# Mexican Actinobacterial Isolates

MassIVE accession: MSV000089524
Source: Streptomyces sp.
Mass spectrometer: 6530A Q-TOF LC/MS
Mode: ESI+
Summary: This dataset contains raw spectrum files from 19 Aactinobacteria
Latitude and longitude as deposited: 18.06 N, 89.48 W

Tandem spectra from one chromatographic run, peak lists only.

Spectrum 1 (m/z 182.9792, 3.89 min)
56.9651 17, 97.9673 100, 98.5816 4, 105.0302 53

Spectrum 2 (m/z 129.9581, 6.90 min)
72.9387 25, 88.9315 31, 111.0853 100, 120.3288 12

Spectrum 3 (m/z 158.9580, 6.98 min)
57.0720 52, 72.9375 37, 73.9464 100, 74.3434 5, 85.4205 6

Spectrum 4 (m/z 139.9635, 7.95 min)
65.0355 100, 81.0670 68

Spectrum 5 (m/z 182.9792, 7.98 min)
51.9387 100, 67.9307 19, 97.9721 4, 98.9844 36

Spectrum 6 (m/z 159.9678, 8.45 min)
97.9704 100, 98.2533 5, 98.5304 4, 100.9354 72

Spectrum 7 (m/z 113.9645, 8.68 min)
67.9340 6, 72.9351 100, 73.0525 5

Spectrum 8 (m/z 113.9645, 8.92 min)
71.1651 25, 72.9259 100, 73.7610 16

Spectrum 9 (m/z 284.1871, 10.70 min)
145.0444 100, 202.1072 5, 244.3293 30, 244.3668 10

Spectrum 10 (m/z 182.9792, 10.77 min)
69.0657 29, 97.9664 100, 98.9823 22, 100.9235 7, 142.9188 16

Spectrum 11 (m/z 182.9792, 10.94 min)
56.9401 17, 69.9518 28, 96.9338 39, 97.9670 100

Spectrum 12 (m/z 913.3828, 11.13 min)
59.0468 5, 83.0460 7, 85.0255 29, 85.0610 37, 87.0420 45, 97.0241 52, 99.0390 22, 115.0366 24, 127.0377 60, 129.0535 47, 159.0614 100, 177.0657 6, 261.2622 4, 869.2436 5

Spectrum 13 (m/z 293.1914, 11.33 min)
81.0675 18, 84.0751 3, 140.1457 11, 156.6392 100, 156.7905 5

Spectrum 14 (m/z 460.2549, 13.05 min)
62.0557 7, 67.0542 9, 74.0634 10, 81.0651 8, 93.0660 7, 102.0927 100, 123.1137 25, 128.1053 13, 145.0471 5, 159.0698 8

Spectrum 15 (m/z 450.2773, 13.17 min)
60.0811 24, 127.0266 8, 186.1072 100, 406.2971 45

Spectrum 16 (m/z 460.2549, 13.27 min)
81.0677 17, 84.0745 17, 102.0884 100, 138.0038 9, 145.0503 4, 146.1167 22, 322.0100 25, 457.2674 14

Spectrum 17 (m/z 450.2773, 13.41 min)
60.0823 17, 69.0550 15, 127.0312 62, 127.0775 3, 133.1007 3, 147.1162 5, 186.1042 100, 188.1367 16, 221.9937 2, 223.1348 4, 284.1133 7, 406.2913 85

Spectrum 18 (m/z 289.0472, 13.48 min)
99.0477 23, 137.0120 3, 245.0719 27, 255.0643 7, 274.0211 4, 289.0472 100

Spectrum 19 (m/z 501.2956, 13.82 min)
87.0427 100, 89.0621 15, 143.1165 11, 143.1498 3, 182.0937 3, 238.1318 4, 493.2297 7

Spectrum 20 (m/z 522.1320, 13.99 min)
72.0865 11, 100.0174 36, 125.0145 13, 127.0345 49, 154.1322 85, 155.9886 100, 156.0542 18, 179.0443 61, 185.1559 28, 212.0218 23, 224.0286 52, 224.9535 5, 225.1451 27, 243.0678 12, 271.0939 14, 282.0025 12

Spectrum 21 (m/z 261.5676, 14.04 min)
84.0462 39, 141.9759 34, 178.0289 100, 186.0958 61, 190.0219 36, 220.0532 62, 224.0292 28, 228.0308 25

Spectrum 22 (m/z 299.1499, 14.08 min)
55.0542 4, 69.0336 100, 71.0525 49, 83.0493 9, 107.0874 98, 157.1016 55

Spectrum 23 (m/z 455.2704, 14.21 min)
60.0828 95, 113.0192 5, 125.0779 6, 126.0226 26, 127.0319 84, 135.0994 21, 153.0069 6, 155.0591 10, 185.1024 28, 189.1315 8, 191.0679 40, 308.7477 19, 317.1752 35, 334.2007 57, 335.1779 56, 336.1808 12, 352.2031 75, 378.1814 14, 411.2820 100

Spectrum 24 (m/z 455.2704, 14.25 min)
57.0716 4, 99.0115 14, 125.0127 25, 126.0244 28, 127.0316 43, 137.1266 18, 144.0396 13, 145.0434 48, 145.1004 4, 184.0877 27, 185.0994 60, 254.0952 23, 307.1740 3, 334.1888 13, 334.7442 3, 335.1769 21, 352.2027 100, 352.3146 3, 411.2843 40, 411.7698 3, 411.9327 2

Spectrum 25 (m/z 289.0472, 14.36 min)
124.1213 31, 170.0101 26, 196.7566 4, 289.0458 100

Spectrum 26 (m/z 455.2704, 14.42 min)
60.0773 11, 125.0139 11, 126.0230 36, 127.0355 41, 164.0334 7, 185.0940 48, 208.1802 7, 317.1659 11, 321.2475 2, 334.2016 17, 335.1747 100, 351.8711 3, 352.2059 27, 353.2849 3, 411.2814 21, 412.1422 2, 413.4875 2

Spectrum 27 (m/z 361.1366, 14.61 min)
100.0766 54, 120.0774 14, 182.0741 41, 255.1055 80, 260.1144 5, 273.1279 100, 283.0965 32, 287.1445 34, 301.1081 19

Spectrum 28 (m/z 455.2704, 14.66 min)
114.0233 30, 121.1017 49, 126.0210 4, 127.0367 6, 144.0368 4, 184.0760 44, 185.0907 15, 279.1977 17, 307.1743 5, 334.1903 14, 335.1794 27, 336.2430 7, 352.2086 100, 352.3092 4, 353.3053 4, 354.0741 7, 368.2074 14, 410.3518 7, 411.2741 77, 412.1853 12, 413.1378 8

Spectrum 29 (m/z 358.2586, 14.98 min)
83.0459 7, 115.0360 14, 123.1192 38, 201.1152 20, 258.1780 100, 311.1402 4, 322.2206 7

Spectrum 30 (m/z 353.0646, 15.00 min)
83.0572 29, 95.0859 10, 116.0672 47, 140.0305 18, 163.1414 19, 206.9619 24, 219.9894 100, 257.0609 23, 291.0565 26, 335.0561 4

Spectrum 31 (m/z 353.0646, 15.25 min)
70.0597 7, 71.0713 3, 104.0473 2, 176.0148 3, 176.0790 2, 204.0092 22, 205.2246 2, 219.9902 100, 257.0708 7, 291.0630 13, 335.0585 14

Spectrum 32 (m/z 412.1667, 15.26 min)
134.0531 8, 176.0867 5, 182.0511 100, 222.0758 6, 232.0759 9, 248.0974 27, 266.1117 14, 337.0972 2

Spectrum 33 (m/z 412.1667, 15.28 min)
134.0460 49, 175.0912 19, 182.0485 100, 183.1353 4, 195.8131 5, 205.0522 10, 231.0558 14, 248.0883 20, 266.1056 99, 267.1393 3, 269.2215 4, 393.1298 10

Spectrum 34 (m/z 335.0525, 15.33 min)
99.0456 19, 155.0623 33, 218.0109 15, 219.9842 100, 221.8118 8, 310.1223 62

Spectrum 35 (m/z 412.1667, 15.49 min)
165.0210 7, 167.0344 9, 182.0495 100, 192.0245 3, 231.0690 2, 248.1000 15, 266.1057 71, 266.3032 6, 266.7861 7, 267.1294 3, 267.9848 2

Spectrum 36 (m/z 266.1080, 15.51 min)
71.0021 28, 134.0408 12, 165.8989 11, 181.1275 21, 182.0455 100, 231.0757 33, 266.1103 79

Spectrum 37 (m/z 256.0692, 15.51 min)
57.0708 8, 81.0003 29, 98.0988 56, 102.0891 6, 122.8297 4, 192.0716 16, 256.0729 100

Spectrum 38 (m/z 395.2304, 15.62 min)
69.0716 19, 81.0654 16, 183.1041 70, 201.1086 100, 274.8212 5

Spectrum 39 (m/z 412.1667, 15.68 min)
182.0453 37, 216.1510 29, 228.0971 14, 240.8541 44, 265.0090 6, 266.1020 100, 266.1805 20, 271.0700 12

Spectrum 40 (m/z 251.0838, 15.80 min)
132.0482 27, 145.0502 39, 148.0429 20, 165.8513 4, 186.1053 23, 233.0679 100
